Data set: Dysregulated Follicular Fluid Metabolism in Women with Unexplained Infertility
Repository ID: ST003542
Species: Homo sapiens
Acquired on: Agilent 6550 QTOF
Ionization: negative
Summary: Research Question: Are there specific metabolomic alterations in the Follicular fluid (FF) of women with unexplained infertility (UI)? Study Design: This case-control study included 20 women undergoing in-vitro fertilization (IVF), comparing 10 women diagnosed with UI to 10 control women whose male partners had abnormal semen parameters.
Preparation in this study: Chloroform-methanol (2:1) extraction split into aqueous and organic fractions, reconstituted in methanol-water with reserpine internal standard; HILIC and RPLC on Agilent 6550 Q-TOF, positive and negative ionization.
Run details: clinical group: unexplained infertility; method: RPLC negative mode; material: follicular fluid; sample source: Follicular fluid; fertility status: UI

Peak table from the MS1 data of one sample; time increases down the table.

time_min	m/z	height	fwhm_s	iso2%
11.89	638.9562	2.7e3	34	-
11.89	334.9944	2.6e3	25	-
11.91	843.0171	2.0e3	8	-
11.91	936.7430	1.4e3	11	-
11.97	302.9869	3.0e3	35	-
11.97	326.9954	2.8e3	8	-
12.01	893.0182	2.1e3	37	-
12.01	258.9937	2.0e3	19	-
12.01	964.7711	1.8e3	15	-
12.01	197.0014	1.3e3	12	-
12.04	895.0152	2.0e3	35	-
12.04	955.0322	1.6e3	12	-
12.08	433.0003	3.6e3	45	-
12.08	282.9886	3.4e3	23	-
12.08	364.9981	3.0e3	22	-
12.08	344.9968	2.9e3	48	-
12.08	245.0020	2.3e3	25	-
12.08	128.0342	2.2e3	12	-
12.08	789.0249	2.1e3	9	-
12.08	182.9893	1.8e3	25	-
12.08	132.9904	1.7e3	23	-
12.15	292.9859	3.0e3	25	-
12.15	491.0034	3.0e3	40	-
12.15	294.9954	2.5e3	19	-
12.15	993.0222	1.5e3	22	-
12.15	546.8394	1.5e3	10	-
12.22	539.0004	2.8e3	33	-
12.27	324.9933	3.5e3	45	-
12.27	910.6359	2.7e3	43	-
12.31	807.6095	3.7e3	93	-
12.34	345.0006	2.8e3	30	-
12.34	886.6402	1.8e3	30	-
12.41	532.2978	1.9e3	191	-
12.47	912.6520	3.3e3	71	58
12.47	739.5342	1.7e3	47	-
12.47	738.5348	1.6e3	29	-
12.51	903.5846	2.3e3	78	-
12.61	831.6500	3.0e3	67	-
12.61	796.5440	2.2e3	270	-
12.61	842.5376	2.0e3	47	-
